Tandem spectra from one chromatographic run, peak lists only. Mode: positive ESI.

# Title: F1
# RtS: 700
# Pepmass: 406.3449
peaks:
m_z:406.342 | i:100
m_z:404.326 | i:39
m_z:319.235 | i:18
m_z:200.143 | i:17
m_z:403.329 | i:16
m_z:404.839 | i:12
m_z:345.188 | i:11
m_z:361.271 | i:6
//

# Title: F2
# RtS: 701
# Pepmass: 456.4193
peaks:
m_z:456.420 | i:100
m_z:454.443 | i:84
m_z:454.349 | i:24
m_z:218.026 | i:15
m_z:316.263 | i:14
m_z:358.137 | i:14
m_z:428.337 | i:12
m_z:374.345 | i:11
m_z:314.247 | i:11
m_z:381.420 | i:11
//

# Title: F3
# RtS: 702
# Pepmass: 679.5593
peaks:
m_z:385.303 | i:100
m_z:349.286 | i:75
m_z:403.309 | i:43
m_z:350.266 | i:42
m_z:368.278 | i:38
m_z:367.296 | i:38
m_z:551.326 | i:36
m_z:343.267 | i:35
m_z:677.573 | i:33
m_z:607.388 | i:28
//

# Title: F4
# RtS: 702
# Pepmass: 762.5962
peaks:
m_z:762.605 | i:100
m_z:760.612 | i:51
m_z:498.381 | i:49
m_z:606.468 | i:25
m_z:500.388 | i:24
m_z:760.566 | i:22
m_z:706.630 | i:17
m_z:308.297 | i:15
m_z:579.351 | i:14
m_z:236.148 | i:13
//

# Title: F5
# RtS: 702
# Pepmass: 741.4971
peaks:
m_z:741.495 | i:100
m_z:441.368 | i:25
m_z:203.183 | i:14
m_z:385.257 | i:11
m_z:738.601 | i:11
m_z:594.380 | i:11
m_z:284.253 | i:11
m_z:545.567 | i:10
m_z:236.128 | i:10
m_z:739.440 | i:10
//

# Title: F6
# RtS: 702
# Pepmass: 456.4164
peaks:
m_z:456.415 | i:100
m_z:454.433 | i:33
m_z:233.228 | i:20
m_z:330.289 | i:16
m_z:440.380 | i:13
m_z:263.260 | i:13
m_z:287.269 | i:11
m_z:354.247 | i:10
m_z:453.330 | i:10
m_z:437.394 | i:9
//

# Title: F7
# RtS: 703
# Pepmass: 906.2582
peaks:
m_z:355.070 | i:100
m_z:299.061 | i:68
m_z:429.088 | i:63
m_z:631.240 | i:36
m_z:359.029 | i:35
m_z:357.067 | i:33
m_z:225.042 | i:31
m_z:360.030 | i:29
m_z:415.038 | i:23
m_z:431.088 | i:23
//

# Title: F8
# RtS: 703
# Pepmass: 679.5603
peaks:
m_z:385.306 | i:100
m_z:349.284 | i:82
m_z:367.302 | i:60
m_z:495.274 | i:54
m_z:377.317 | i:40
m_z:551.321 | i:38
m_z:344.264 | i:33
m_z:343.262 | i:33
m_z:386.290 | i:33
m_z:664.466 | i:27
//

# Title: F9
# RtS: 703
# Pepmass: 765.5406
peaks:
m_z:765.542 | i:100
m_z:762.623 | i:33
m_z:763.615 | i:26
m_z:763.515 | i:15
m_z:762.565 | i:15
m_z:650.466 | i:15
m_z:705.496 | i:14
m_z:733.514 | i:13
m_z:734.525 | i:13
m_z:706.499 | i:13
//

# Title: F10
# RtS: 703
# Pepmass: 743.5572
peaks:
m_z:741.499 | i:100
m_z:711.538 | i:17
m_z:263.129 | i:12
m_z:319.153 | i:12
m_z:741.738 | i:11
m_z:186.118 | i:11
m_z:202.164 | i:11
m_z:743.564 | i:10
m_z:351.194 | i:9
m_z:740.591 | i:9
//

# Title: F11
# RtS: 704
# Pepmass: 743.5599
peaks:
m_z:741.494 | i:100
m_z:195.004 | i:25
m_z:233.187 | i:19
m_z:250.119 | i:18
m_z:247.134 | i:18
m_z:406.369 | i:16
m_z:202.037 | i:16
m_z:490.422 | i:15
m_z:242.115 | i:15
m_z:281.120 | i:14
//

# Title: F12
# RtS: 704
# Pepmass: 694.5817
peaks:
m_z:377.316 | i:100
m_z:691.549 | i:74
m_z:378.308 | i:63
m_z:395.328 | i:46
m_z:577.468 | i:37
m_z:413.328 | i:36
m_z:359.318 | i:29
m_z:694.589 | i:23
m_z:692.555 | i:21
m_z:370.301 | i:17
//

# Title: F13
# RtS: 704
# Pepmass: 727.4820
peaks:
m_z:727.481 | i:100
m_z:197.079 | i:16
m_z:237.108 | i:8
m_z:725.548 | i:7
m_z:725.581 | i:6
m_z:707.508 | i:5
m_z:343.218 | i:5
m_z:725.623 | i:5
m_z:263.127 | i:4
m_z:327.207 | i:4
//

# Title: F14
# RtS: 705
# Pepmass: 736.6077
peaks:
m_z:736.613 | i:100
m_z:719.506 | i:77
m_z:720.523 | i:73
m_z:474.371 | i:53
m_z:593.370 | i:50
m_z:733.568 | i:23
m_z:670.541 | i:20
m_z:498.390 | i:19
m_z:733.497 | i:18
m_z:597.478 | i:17
//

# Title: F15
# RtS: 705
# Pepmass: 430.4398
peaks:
m_z:430.440 | i:100
m_z:428.330 | i:30
m_z:226.149 | i:11
m_z:357.131 | i:10
m_z:234.117 | i:7
m_z:428.393 | i:5
//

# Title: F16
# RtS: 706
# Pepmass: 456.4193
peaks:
m_z:456.420 | i:100
m_z:374.342 | i:12
m_z:454.351 | i:8
m_z:454.395 | i:6
m_z:167.996 | i:5
m_z:356.236 | i:4
m_z:454.432 | i:4
m_z:380.417 | i:4
m_z:383.354 | i:3
m_z:224.137 | i:3
//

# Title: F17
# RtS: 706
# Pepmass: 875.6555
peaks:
m_z:875.651 | i:100
m_z:310.279 | i:13
m_z:311.295 | i:11
m_z:873.633 | i:5
m_z:309.270 | i:5
m_z:873.069 | i:4
m_z:594.283 | i:4
m_z:872.571 | i:3
m_z:592.279 | i:3
m_z:307.263 | i:3
//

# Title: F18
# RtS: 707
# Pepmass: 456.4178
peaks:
m_z:456.417 | i:100
m_z:454.432 | i:9
m_z:454.346 | i:9
m_z:375.343 | i:8
m_z:374.340 | i:5
m_z:424.369 | i:3
m_z:204.176 | i:2
m_z:282.186 | i:2
m_z:405.205 | i:2
m_z:420.722 | i:2
//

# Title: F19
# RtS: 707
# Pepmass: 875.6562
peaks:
m_z:875.652 | i:100
m_z:873.585 | i:9
m_z:309.277 | i:9
m_z:309.258 | i:6
m_z:307.264 | i:5
m_z:310.279 | i:4
m_z:872.586 | i:4
m_z:235.123 | i:4
m_z:593.256 | i:4
m_z:731.537 | i:4
//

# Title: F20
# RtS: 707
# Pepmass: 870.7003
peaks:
m_z:309.279 | i:100
m_z:307.262 | i:86
m_z:308.264 | i:39
m_z:310.282 | i:20
m_z:554.000 | i:15
m_z:593.278 | i:12
m_z:311.292 | i:11
m_z:274.260 | i:10
m_z:353.308 | i:10
m_z:592.260 | i:10
//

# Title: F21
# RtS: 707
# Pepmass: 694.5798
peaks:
m_z:377.315 | i:100
m_z:395.331 | i:80
m_z:378.308 | i:52
m_z:359.314 | i:38
m_z:691.539 | i:36
m_z:692.561 | i:34
m_z:692.472 | i:33
m_z:396.333 | i:29
m_z:379.292 | i:27
m_z:577.478 | i:25
//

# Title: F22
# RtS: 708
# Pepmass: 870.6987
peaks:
m_z:309.279 | i:100
m_z:307.261 | i:75
m_z:308.264 | i:40
m_z:310.282 | i:33
m_z:593.271 | i:15
m_z:533.264 | i:9
m_z:870.696 | i:8
m_z:216.156 | i:7
m_z:711.510 | i:6
m_z:263.232 | i:5
//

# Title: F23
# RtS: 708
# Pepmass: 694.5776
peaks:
m_z:377.317 | i:100
m_z:395.327 | i:89
m_z:691.548 | i:33
m_z:694.578 | i:29
m_z:263.235 | i:26
m_z:378.305 | i:24
m_z:691.485 | i:23
m_z:239.090 | i:21
m_z:379.303 | i:20
m_z:396.325 | i:16
//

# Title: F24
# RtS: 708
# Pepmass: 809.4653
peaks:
m_z:809.470 | i:100
m_z:807.624 | i:30
m_z:806.615 | i:29
m_z:805.605 | i:27
m_z:237.079 | i:9
m_z:579.380 | i:9
m_z:684.415 | i:8
m_z:275.110 | i:7
m_z:319.155 | i:7
m_z:639.358 | i:7
//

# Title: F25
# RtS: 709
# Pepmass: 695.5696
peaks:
m_z:695.571 | i:100
m_z:378.294 | i:23
m_z:377.316 | i:23
m_z:396.329 | i:17
m_z:395.327 | i:16
m_z:693.596 | i:14
m_z:399.295 | i:13
m_z:359.310 | i:12
m_z:693.651 | i:6
m_z:397.331 | i:5
//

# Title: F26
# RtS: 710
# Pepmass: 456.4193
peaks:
m_z:456.418 | i:100
m_z:374.340 | i:12
m_z:375.342 | i:5
m_z:330.279 | i:3
m_z:370.314 | i:2
m_z:204.157 | i:2
m_z:454.440 | i:2
m_z:215.145 | i:2
m_z:454.402 | i:1
m_z:369.252 | i:1
//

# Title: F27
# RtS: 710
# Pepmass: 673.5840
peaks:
m_z:670.559 | i:100
m_z:671.559 | i:42
m_z:377.318 | i:22
m_z:669.562 | i:22
m_z:373.277 | i:19
m_z:370.312 | i:18
m_z:671.619 | i:17
m_z:353.307 | i:14
m_z:374.285 | i:12
m_z:360.304 | i:10
//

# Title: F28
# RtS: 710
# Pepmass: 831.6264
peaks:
m_z:831.631 | i:100
m_z:285.100 | i:9
m_z:309.279 | i:6
m_z:356.065 | i:4
m_z:240.096 | i:3
m_z:310.277 | i:3
m_z:311.244 | i:3
m_z:327.073 | i:3
m_z:311.284 | i:3
m_z:501.263 | i:3
//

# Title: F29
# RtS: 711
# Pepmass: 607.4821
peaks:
m_z:215.046 | i:100
m_z:308.292 | i:28
m_z:605.516 | i:28
m_z:238.135 | i:22
m_z:280.224 | i:16
m_z:248.247 | i:15
m_z:605.583 | i:13
m_z:256.244 | i:12
m_z:604.507 | i:12
m_z:239.160 | i:12
//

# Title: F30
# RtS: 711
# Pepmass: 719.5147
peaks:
m_z:593.379 | i:100
m_z:719.512 | i:97
m_z:705.498 | i:84
m_z:498.372 | i:72
m_z:579.363 | i:70
m_z:594.390 | i:64
m_z:327.069 | i:54
m_z:460.357 | i:53
m_z:706.498 | i:52
m_z:187.109 | i:39
//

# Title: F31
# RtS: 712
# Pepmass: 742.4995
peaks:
m_z:742.499 | i:100
m_z:739.616 | i:16
m_z:168.993 | i:15
m_z:389.236 | i:14
m_z:739.545 | i:13
m_z:740.077 | i:11
m_z:740.174 | i:11
m_z:740.547 | i:11
m_z:194.996 | i:9
m_z:543.644 | i:9
//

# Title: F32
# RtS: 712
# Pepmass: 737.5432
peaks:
m_z:719.515 | i:100
m_z:720.520 | i:63
m_z:593.379 | i:53
m_z:474.381 | i:23
m_z:580.366 | i:22
m_z:594.378 | i:19
m_z:735.494 | i:17
m_z:735.575 | i:15
m_z:735.456 | i:13
m_z:579.359 | i:13
//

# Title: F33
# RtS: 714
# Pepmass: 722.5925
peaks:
m_z:722.596 | i:100
m_z:706.499 | i:32
m_z:719.507 | i:26
m_z:460.354 | i:25
m_z:579.372 | i:21
m_z:593.374 | i:19
m_z:467.235 | i:18
m_z:311.290 | i:17
m_z:580.355 | i:17
m_z:705.482 | i:14
//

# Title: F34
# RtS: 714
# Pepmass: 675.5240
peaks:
m_z:673.532 | i:100
m_z:672.518 | i:66
m_z:392.380 | i:57
m_z:673.618 | i:56
m_z:264.200 | i:51
m_z:673.461 | i:47
m_z:561.454 | i:39
m_z:201.166 | i:36
m_z:672.557 | i:36
m_z:216.052 | i:33
//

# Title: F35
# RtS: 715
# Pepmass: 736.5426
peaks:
m_z:719.515 | i:100
m_z:720.517 | i:61
m_z:593.375 | i:50
m_z:579.360 | i:34
m_z:474.378 | i:33
m_z:594.372 | i:29
m_z:721.520 | i:28
m_z:580.370 | i:15
m_z:467.232 | i:14
m_z:733.550 | i:13
//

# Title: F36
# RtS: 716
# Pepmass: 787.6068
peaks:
m_z:787.607 | i:100
m_z:697.530 | i:6
m_z:785.900 | i:5
m_z:727.577 | i:5
m_z:278.283 | i:4
m_z:750.587 | i:4
m_z:498.275 | i:4
m_z:308.269 | i:4
m_z:473.245 | i:4
m_z:683.417 | i:4
//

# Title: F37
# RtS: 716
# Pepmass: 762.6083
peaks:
m_z:762.611 | i:100
m_z:500.394 | i:20
m_z:650.448 | i:20
m_z:760.603 | i:16
m_z:381.304 | i:15
m_z:760.630 | i:14
m_z:727.517 | i:12
m_z:651.460 | i:11
m_z:706.500 | i:10
m_z:705.516 | i:10
//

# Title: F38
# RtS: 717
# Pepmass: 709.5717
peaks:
m_z:709.567 | i:100
m_z:413.280 | i:77
m_z:393.314 | i:73
m_z:706.489 | i:60
m_z:707.147 | i:48
m_z:375.300 | i:44
m_z:706.521 | i:44
m_z:707.398 | i:42
m_z:394.308 | i:33
m_z:376.288 | i:31
//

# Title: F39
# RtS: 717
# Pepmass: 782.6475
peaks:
m_z:309.278 | i:100
m_z:307.263 | i:35
m_z:310.278 | i:22
m_z:308.264 | i:18
m_z:184.073 | i:10
m_z:779.590 | i:10
m_z:522.474 | i:9
m_z:381.298 | i:9
m_z:229.127 | i:9
m_z:403.354 | i:8
//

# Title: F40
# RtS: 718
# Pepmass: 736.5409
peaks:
m_z:719.518 | i:100
m_z:720.518 | i:61
m_z:593.377 | i:49
m_z:453.212 | i:21
m_z:474.384 | i:15
m_z:721.527 | i:15
m_z:579.367 | i:14
m_z:594.375 | i:13
m_z:568.522 | i:12
m_z:475.380 | i:10
//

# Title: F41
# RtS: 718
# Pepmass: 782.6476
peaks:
m_z:309.281 | i:100
m_z:307.262 | i:92
m_z:308.266 | i:29
m_z:508.288 | i:18
m_z:720.512 | i:18
m_z:764.629 | i:18
m_z:287.175 | i:16
m_z:738.467 | i:15
m_z:719.513 | i:15
m_z:259.065 | i:14
//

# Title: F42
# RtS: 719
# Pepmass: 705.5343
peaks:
m_z:705.531 | i:100
m_z:591.464 | i:46
m_z:355.066 | i:43
m_z:702.542 | i:38
m_z:411.334 | i:37
m_z:592.471 | i:32
m_z:389.272 | i:31
m_z:703.578 | i:29
m_z:357.083 | i:28
m_z:375.301 | i:28
//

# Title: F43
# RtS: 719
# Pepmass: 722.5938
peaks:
m_z:722.594 | i:100
m_z:579.359 | i:36
m_z:460.363 | i:26
m_z:720.525 | i:25
m_z:461.367 | i:19
m_z:719.507 | i:16
m_z:705.496 | i:16
m_z:719.551 | i:16
m_z:453.218 | i:15
m_z:454.220 | i:15
//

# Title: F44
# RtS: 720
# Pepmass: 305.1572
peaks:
m_z:305.156 | i:100
m_z:231.042 | i:15
m_z:212.237 | i:14
m_z:246.178 | i:14
m_z:210.096 | i:13
m_z:303.138 | i:9
m_z:194.223 | i:5
//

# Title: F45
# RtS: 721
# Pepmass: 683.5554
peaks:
m_z:683.566 | i:100
m_z:349.286 | i:53
m_z:368.277 | i:52
m_z:385.309 | i:40
m_z:367.294 | i:35
m_z:350.269 | i:25
m_z:403.315 | i:20
m_z:386.306 | i:17
m_z:235.203 | i:17
m_z:505.342 | i:17
//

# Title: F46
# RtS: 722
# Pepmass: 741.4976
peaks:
m_z:741.497 | i:100
m_z:720.515 | i:6
m_z:737.611 | i:4
m_z:594.377 | i:4
m_z:738.627 | i:4
m_z:721.522 | i:4
m_z:386.268 | i:3
m_z:722.553 | i:3
m_z:580.378 | i:3
m_z:700.445 | i:3
//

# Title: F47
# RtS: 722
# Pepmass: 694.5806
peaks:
m_z:377.313 | i:100
m_z:395.325 | i:87
m_z:691.546 | i:51
m_z:396.328 | i:38
m_z:694.591 | i:34
m_z:378.310 | i:33
m_z:692.553 | i:23
m_z:379.321 | i:20
m_z:597.491 | i:20
m_z:577.475 | i:20
//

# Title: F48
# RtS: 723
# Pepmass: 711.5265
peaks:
m_z:711.523 | i:100
m_z:413.273 | i:32
m_z:709.570 | i:18
m_z:375.304 | i:13
m_z:411.322 | i:11
m_z:393.314 | i:8
m_z:414.271 | i:7
m_z:691.559 | i:6
m_z:601.486 | i:6
m_z:201.062 | i:6
//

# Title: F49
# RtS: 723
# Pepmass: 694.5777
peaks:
m_z:395.329 | i:100
m_z:691.557 | i:57
m_z:377.314 | i:32
m_z:537.310 | i:29
m_z:378.309 | i:28
m_z:692.550 | i:28
m_z:359.306 | i:23
m_z:467.234 | i:21
m_z:396.335 | i:17
m_z:607.392 | i:16
//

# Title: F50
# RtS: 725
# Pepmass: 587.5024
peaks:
m_z:587.497 | i:100
m_z:310.308 | i:34
m_z:585.948 | i:20
m_z:308.290 | i:18
m_z:233.092 | i:17
m_z:332.290 | i:15
m_z:406.366 | i:15
m_z:571.548 | i:14
m_z:585.403 | i:13
m_z:555.447 | i:12
//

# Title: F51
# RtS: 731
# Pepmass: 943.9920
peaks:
m_z:943.990 | i:100
m_z:682.630 | i:48
m_z:683.626 | i:23
m_z:827.044 | i:21
m_z:910.708 | i:18
m_z:538.267 | i:17
m_z:664.217 | i:17
m_z:647.631 | i:16
m_z:888.509 | i:16
m_z:792.961 | i:16
//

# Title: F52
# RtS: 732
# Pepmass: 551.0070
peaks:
m_z:291.878 | i:100
m_z:380.225 | i:99
m_z:422.458 | i:97
m_z:406.139 | i:96
m_z:500.311 | i:96
m_z:339.297 | i:95
m_z:243.105 | i:90
m_z:385.465 | i:90
m_z:392.239 | i:88
m_z:471.975 | i:86
//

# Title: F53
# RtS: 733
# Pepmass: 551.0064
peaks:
m_z:428.026 | i:100
m_z:441.807 | i:97
m_z:528.304 | i:96
m_z:402.926 | i:94
m_z:498.487 | i:90
m_z:394.470 | i:85
m_z:480.469 | i:84
m_z:534.353 | i:83
m_z:486.978 | i:82
m_z:202.111 | i:79
//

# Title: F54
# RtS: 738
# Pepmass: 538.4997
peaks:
m_z:424.472 | i:100
m_z:476.113 | i:83
m_z:395.470 | i:59
m_z:407.807 | i:59
m_z:280.870 | i:59
m_z:394.186 | i:58
m_z:458.801 | i:58
m_z:423.695 | i:57
m_z:372.112 | i:56
m_z:517.749 | i:56
//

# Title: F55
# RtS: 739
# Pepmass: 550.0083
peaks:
m_z:432.861 | i:100
m_z:467.823 | i:100
m_z:480.722 | i:89
m_z:453.090 | i:87
m_z:385.457 | i:85
m_z:252.863 | i:82
m_z:190.970 | i:80
m_z:377.777 | i:80
m_z:419.756 | i:80
m_z:459.138 | i:78
//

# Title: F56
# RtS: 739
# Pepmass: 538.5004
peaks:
m_z:422.292 | i:100
m_z:460.742 | i:99
m_z:365.264 | i:96
m_z:420.702 | i:93
m_z:493.117 | i:93
m_z:330.789 | i:92
m_z:312.886 | i:83
m_z:450.941 | i:80
m_z:369.287 | i:77
m_z:497.272 | i:77
//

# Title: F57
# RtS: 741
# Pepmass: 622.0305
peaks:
m_z:622.029 | i:100
m_z:460.039 | i:13
m_z:382.353 | i:12
m_z:466.141 | i:11
m_z:361.308 | i:10
m_z:456.011 | i:10
m_z:427.854 | i:10
m_z:463.228 | i:9
m_z:455.984 | i:9
m_z:314.249 | i:9
//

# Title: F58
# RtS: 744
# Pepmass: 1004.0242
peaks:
m_z:943.992 | i:100
m_z:945.000 | i:21
m_z:921.992 | i:17
m_z:845.027 | i:6
m_z:785.082 | i:6
m_z:923.008 | i:5
m_z:767.105 | i:5
m_z:288.881 | i:5
m_z:315.007 | i:5
m_z:736.468 | i:5
//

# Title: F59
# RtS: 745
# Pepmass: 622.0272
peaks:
m_z:622.029 | i:100
m_z:558.009 | i:13
m_z:540.004 | i:12
m_z:455.987 | i:11
m_z:359.030 | i:10
m_z:443.362 | i:10
m_z:418.833 | i:9
m_z:306.161 | i:8
m_z:465.909 | i:8
m_z:510.665 | i:8
//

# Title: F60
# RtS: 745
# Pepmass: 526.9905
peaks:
m_z:450.222 | i:100
m_z:487.734 | i:98
m_z:424.475 | i:95
m_z:479.948 | i:91
m_z:184.956 | i:87
m_z:282.901 | i:78
m_z:288.885 | i:78
m_z:453.945 | i:75
m_z:480.477 | i:75
m_z:481.162 | i:75
//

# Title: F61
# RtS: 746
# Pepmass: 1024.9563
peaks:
m_z:1001.947 | i:100
m_z:1003.930 | i:42
m_z:922.013 | i:39
m_z:215.955 | i:25
m_z:1024.958 | i:25
m_z:787.884 | i:22
m_z:704.038 | i:21
m_z:985.947 | i:19
m_z:983.936 | i:17
m_z:805.182 | i:16
//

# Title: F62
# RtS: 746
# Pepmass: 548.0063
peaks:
m_z:442.781 | i:100
m_z:370.826 | i:97
m_z:407.796 | i:95
m_z:364.059 | i:92
m_z:385.118 | i:88
m_z:371.971 | i:83
m_z:525.958 | i:83
m_z:238.951 | i:81
m_z:500.206 | i:81
m_z:424.971 | i:79
//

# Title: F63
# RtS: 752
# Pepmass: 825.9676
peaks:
m_z:825.958 | i:100
m_z:822.029 | i:23
m_z:583.928 | i:17
m_z:225.111 | i:17
m_z:564.836 | i:16
m_z:823.026 | i:15
m_z:589.625 | i:14
m_z:309.048 | i:14
m_z:339.383 | i:13
m_z:621.268 | i:13
//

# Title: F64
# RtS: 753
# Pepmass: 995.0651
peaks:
m_z:922.020 | i:100
m_z:923.016 | i:26
m_z:705.758 | i:14
m_z:754.036 | i:9
m_z:437.020 | i:9
m_z:729.137 | i:9
m_z:689.857 | i:8
m_z:641.894 | i:8
m_z:743.748 | i:7
m_z:746.686 | i:7
//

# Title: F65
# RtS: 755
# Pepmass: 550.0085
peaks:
m_z:465.364 | i:100
m_z:319.231 | i:86
m_z:330.784 | i:84
m_z:544.941 | i:80
m_z:362.415 | i:79
m_z:238.959 | i:76
m_z:372.883 | i:76
m_z:294.875 | i:75
m_z:425.001 | i:67
m_z:469.155 | i:67
//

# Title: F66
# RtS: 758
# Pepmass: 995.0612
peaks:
m_z:921.999 | i:100
m_z:923.012 | i:42
m_z:323.952 | i:24
m_z:261.123 | i:17
m_z:921.924 | i:14
m_z:364.812 | i:13
m_z:688.848 | i:13
m_z:608.681 | i:12
m_z:923.074 | i:12
m_z:640.669 | i:12
//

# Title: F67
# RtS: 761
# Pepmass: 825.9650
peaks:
m_z:825.964 | i:100
m_z:476.555 | i:17
m_z:509.881 | i:16
m_z:822.056 | i:16
m_z:763.797 | i:15
m_z:679.562 | i:13
m_z:583.953 | i:13
m_z:692.610 | i:13
m_z:592.020 | i:12
m_z:597.074 | i:12
//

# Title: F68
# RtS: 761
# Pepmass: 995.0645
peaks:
m_z:922.009 | i:100
m_z:923.029 | i:35
m_z:747.517 | i:20
m_z:396.901 | i:14
m_z:175.041 | i:13
m_z:510.138 | i:12
m_z:625.666 | i:11
m_z:839.310 | i:10
m_z:829.965 | i:10
m_z:691.784 | i:9
//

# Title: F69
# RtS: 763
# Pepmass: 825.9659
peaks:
m_z:825.964 | i:100
m_z:605.664 | i:13
m_z:532.873 | i:10
m_z:468.787 | i:9
m_z:619.846 | i:9
m_z:497.861 | i:8
m_z:519.783 | i:8
m_z:767.856 | i:8
m_z:574.814 | i:8
m_z:663.812 | i:8
//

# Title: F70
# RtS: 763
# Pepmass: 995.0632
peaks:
m_z:922.005 | i:100
m_z:923.005 | i:20
m_z:827.243 | i:14
m_z:692.901 | i:10
m_z:480.850 | i:9
m_z:733.655 | i:9
m_z:859.064 | i:8
m_z:432.846 | i:8
m_z:758.173 | i:8
m_z:709.699 | i:8
//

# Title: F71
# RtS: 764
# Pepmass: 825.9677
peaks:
m_z:825.971 | i:100
m_z:547.839 | i:14
m_z:480.992 | i:14
m_z:822.031 | i:14
m_z:240.991 | i:13
m_z:682.568 | i:13
m_z:680.121 | i:12
m_z:255.824 | i:11
m_z:542.923 | i:11
m_z:699.649 | i:10
//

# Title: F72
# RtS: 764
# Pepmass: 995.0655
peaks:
m_z:922.008 | i:100
m_z:923.016 | i:18
m_z:813.621 | i:13
m_z:691.829 | i:12
m_z:901.371 | i:11
m_z:762.675 | i:10
m_z:246.074 | i:10
m_z:745.870 | i:9
m_z:708.862 | i:8
m_z:728.810 | i:7
//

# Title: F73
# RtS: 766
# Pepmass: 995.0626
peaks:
m_z:922.007 | i:100
m_z:923.004 | i:28
m_z:636.521 | i:21
m_z:335.843 | i:14
m_z:386.475 | i:13
m_z:821.687 | i:13
m_z:472.959 | i:11
m_z:736.896 | i:10
m_z:934.542 | i:10
m_z:493.995 | i:10
//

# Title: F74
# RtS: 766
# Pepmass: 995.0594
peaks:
m_z:922.008 | i:100
m_z:923.006 | i:26
m_z:923.036 | i:25
m_z:922.078 | i:19
m_z:416.899 | i:12
m_z:847.068 | i:10
m_z:435.939 | i:10
m_z:655.955 | i:9
m_z:531.901 | i:9
m_z:680.767 | i:9
//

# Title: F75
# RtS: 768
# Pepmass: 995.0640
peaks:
m_z:922.013 | i:100
m_z:923.020 | i:33
m_z:744.807 | i:13
m_z:817.065 | i:10
m_z:812.952 | i:9
m_z:778.556 | i:8
m_z:560.253 | i:8
m_z:707.758 | i:8
m_z:601.057 | i:8
m_z:923.457 | i:7
//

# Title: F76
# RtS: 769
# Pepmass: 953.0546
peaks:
m_z:922.005 | i:100
m_z:424.471 | i:24
m_z:901.986 | i:22
m_z:624.428 | i:17
m_z:498.497 | i:16
m_z:556.864 | i:13
m_z:592.706 | i:12
m_z:822.849 | i:12
m_z:713.050 | i:12
m_z:593.662 | i:11
//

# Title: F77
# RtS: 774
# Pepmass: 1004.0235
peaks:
m_z:943.987 | i:100
m_z:944.989 | i:27
m_z:922.029 | i:17
m_z:431.251 | i:11
m_z:510.499 | i:10
m_z:793.329 | i:10
m_z:616.838 | i:10
m_z:713.657 | i:9
m_z:750.816 | i:9
m_z:849.799 | i:9
//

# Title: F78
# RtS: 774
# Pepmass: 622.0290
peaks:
m_z:622.032 | i:100
m_z:540.000 | i:19
m_z:415.946 | i:14
m_z:382.802 | i:11
m_z:285.091 | i:10
m_z:474.961 | i:8
m_z:372.967 | i:8
m_z:451.866 | i:7
m_z:486.795 | i:7
m_z:269.936 | i:7
//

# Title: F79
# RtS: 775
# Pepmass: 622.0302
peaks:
m_z:622.023 | i:100
m_z:540.006 | i:18
m_z:184.031 | i:8
m_z:383.998 | i:8
m_z:301.929 | i:8
m_z:284.859 | i:8
m_z:416.015 | i:8
m_z:603.526 | i:7
m_z:401.814 | i:7
m_z:408.899 | i:6
//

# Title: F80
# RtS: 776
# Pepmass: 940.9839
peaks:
m_z:623.775 | i:100
m_z:534.285 | i:88
m_z:523.852 | i:81
m_z:487.867 | i:78
m_z:703.548 | i:78
m_z:663.965 | i:76
m_z:403.898 | i:73
m_z:558.853 | i:71
m_z:741.905 | i:69
m_z:810.221 | i:64
//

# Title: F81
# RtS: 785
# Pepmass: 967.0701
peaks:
m_z:922.007 | i:100
m_z:851.025 | i:13
m_z:823.862 | i:12
m_z:725.083 | i:11
m_z:742.734 | i:10
m_z:871.629 | i:10
m_z:703.920 | i:10
m_z:696.937 | i:10
m_z:887.730 | i:10
m_z:537.863 | i:9
//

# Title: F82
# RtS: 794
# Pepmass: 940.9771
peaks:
m_z:753.325 | i:100
m_z:773.688 | i:58
m_z:357.940 | i:54
m_z:407.820 | i:53
m_z:336.829 | i:50
m_z:490.809 | i:49
m_z:626.940 | i:41
m_z:753.640 | i:39
m_z:904.002 | i:39
m_z:698.997 | i:37
//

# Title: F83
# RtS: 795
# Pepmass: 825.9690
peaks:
m_z:825.966 | i:100
m_z:466.928 | i:29
m_z:568.822 | i:19
m_z:822.011 | i:17
m_z:693.979 | i:14
m_z:685.994 | i:12
m_z:274.067 | i:12
m_z:502.899 | i:12
m_z:533.676 | i:12
m_z:575.798 | i:12
//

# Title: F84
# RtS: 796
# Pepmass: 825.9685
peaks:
m_z:825.957 | i:100
m_z:608.161 | i:16
m_z:451.914 | i:16
m_z:483.738 | i:15
m_z:254.075 | i:15
m_z:544.340 | i:14
m_z:608.778 | i:14
m_z:444.857 | i:14
m_z:503.979 | i:12
m_z:251.126 | i:11
//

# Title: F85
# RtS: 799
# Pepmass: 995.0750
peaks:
m_z:922.012 | i:100
m_z:540.829 | i:12
m_z:923.004 | i:11
m_z:847.072 | i:8
m_z:538.882 | i:8
m_z:715.781 | i:7
m_z:859.637 | i:7
m_z:458.826 | i:6
m_z:924.018 | i:6
m_z:597.082 | i:6
//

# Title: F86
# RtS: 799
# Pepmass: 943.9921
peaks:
m_z:943.991 | i:100
m_z:783.212 | i:5
m_z:723.772 | i:5
m_z:437.969 | i:5
m_z:664.839 | i:5
m_z:770.672 | i:5
m_z:337.950 | i:5
m_z:817.714 | i:5
m_z:634.859 | i:4
m_z:731.915 | i:4
//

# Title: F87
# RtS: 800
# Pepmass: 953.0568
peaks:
m_z:922.001 | i:100
m_z:923.026 | i:21
m_z:368.966 | i:18
m_z:923.096 | i:16
m_z:709.716 | i:15
m_z:363.311 | i:14
m_z:622.716 | i:14
m_z:424.972 | i:14
m_z:925.013 | i:12
m_z:525.657 | i:11
//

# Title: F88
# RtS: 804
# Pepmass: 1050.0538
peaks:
m_z:922.012 | i:100
m_z:1011.912 | i:34
m_z:922.992 | i:28
m_z:1047.940 | i:19
m_z:562.516 | i:16
m_z:886.892 | i:15
m_z:434.992 | i:15
m_z:1030.955 | i:14
m_z:518.683 | i:12
m_z:483.863 | i:12
//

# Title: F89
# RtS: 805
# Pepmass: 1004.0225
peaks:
m_z:943.986 | i:100
m_z:922.024 | i:18
m_z:427.927 | i:15
m_z:944.975 | i:14
m_z:672.878 | i:12
m_z:839.719 | i:11
m_z:516.810 | i:11
m_z:701.666 | i:10
m_z:880.866 | i:10
m_z:712.808 | i:9
//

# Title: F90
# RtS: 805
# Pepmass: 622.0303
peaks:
m_z:622.032 | i:100
m_z:540.013 | i:22
m_z:558.019 | i:15
m_z:455.995 | i:11
m_z:228.991 | i:9
m_z:378.988 | i:9
m_z:375.906 | i:8
m_z:414.883 | i:8
m_z:372.938 | i:8
m_z:394.926 | i:8
//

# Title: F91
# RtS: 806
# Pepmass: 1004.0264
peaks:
m_z:943.996 | i:100
m_z:944.988 | i:31
m_z:714.679 | i:12
m_z:713.877 | i:11
m_z:539.823 | i:10
m_z:748.846 | i:9
m_z:487.434 | i:9
m_z:465.351 | i:9
m_z:607.935 | i:8
m_z:806.832 | i:8
//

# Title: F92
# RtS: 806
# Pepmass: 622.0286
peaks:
m_z:622.034 | i:100
m_z:478.000 | i:15
m_z:482.482 | i:11
m_z:558.028 | i:10
m_z:513.202 | i:10
m_z:370.882 | i:10
m_z:540.070 | i:9
m_z:573.993 | i:9
m_z:475.995 | i:9
m_z:359.022 | i:9
//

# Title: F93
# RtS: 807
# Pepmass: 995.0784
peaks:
m_z:922.015 | i:100
m_z:923.023 | i:32
m_z:371.945 | i:16
m_z:620.713 | i:13
m_z:327.171 | i:10
m_z:504.767 | i:10
m_z:923.994 | i:9
m_z:586.748 | i:9
m_z:925.200 | i:9
m_z:610.677 | i:8
//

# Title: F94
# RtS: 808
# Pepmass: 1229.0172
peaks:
m_z:1229.012 | i:100
m_z:943.983 | i:21
m_z:326.933 | i:17
m_z:984.983 | i:14
m_z:303.166 | i:12
m_z:974.943 | i:12
m_z:837.704 | i:12
m_z:627.200 | i:10
m_z:654.714 | i:10
m_z:495.298 | i:10
//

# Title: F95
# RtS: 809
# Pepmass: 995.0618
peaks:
m_z:922.014 | i:100
m_z:923.007 | i:17
m_z:743.725 | i:11
m_z:923.072 | i:9
m_z:922.173 | i:9
m_z:986.354 | i:9
m_z:540.008 | i:8
m_z:762.682 | i:8
m_z:480.088 | i:8
m_z:723.181 | i:8
//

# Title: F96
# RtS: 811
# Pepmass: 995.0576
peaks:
m_z:922.007 | i:100
m_z:923.014 | i:30
m_z:922.073 | i:18
m_z:795.801 | i:10
m_z:924.014 | i:9
m_z:232.079 | i:8
m_z:639.900 | i:8
m_z:794.569 | i:6
m_z:895.302 | i:5
m_z:818.552 | i:5
//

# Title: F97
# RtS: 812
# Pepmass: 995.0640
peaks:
m_z:922.010 | i:100
m_z:923.026 | i:15
m_z:749.835 | i:14
m_z:626.911 | i:14
m_z:502.312 | i:12
m_z:536.899 | i:12
m_z:590.059 | i:12
m_z:789.673 | i:11
m_z:777.780 | i:11
m_z:603.035 | i:10
//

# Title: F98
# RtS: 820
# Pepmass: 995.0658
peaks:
m_z:922.017 | i:100
m_z:923.010 | i:18
m_z:902.001 | i:12
m_z:210.967 | i:10
m_z:531.003 | i:9
m_z:730.869 | i:8
m_z:520.729 | i:8
m_z:992.800 | i:8
m_z:508.935 | i:7
m_z:707.961 | i:7
//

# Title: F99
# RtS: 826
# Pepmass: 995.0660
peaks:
m_z:922.014 | i:100
m_z:923.008 | i:25
m_z:923.056 | i:13
m_z:758.909 | i:12
m_z:574.756 | i:10
m_z:485.924 | i:9
m_z:922.218 | i:9
m_z:815.052 | i:9
m_z:813.662 | i:8
m_z:480.929 | i:8
//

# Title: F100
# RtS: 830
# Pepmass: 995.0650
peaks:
m_z:922.003 | i:100
m_z:923.024 | i:33
m_z:924.011 | i:18
m_z:445.406 | i:13
m_z:287.015 | i:11
m_z:705.284 | i:10
m_z:675.700 | i:10
m_z:825.004 | i:10
m_z:700.536 | i:9
m_z:722.711 | i:9
//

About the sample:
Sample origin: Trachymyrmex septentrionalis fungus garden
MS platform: maXis
Sample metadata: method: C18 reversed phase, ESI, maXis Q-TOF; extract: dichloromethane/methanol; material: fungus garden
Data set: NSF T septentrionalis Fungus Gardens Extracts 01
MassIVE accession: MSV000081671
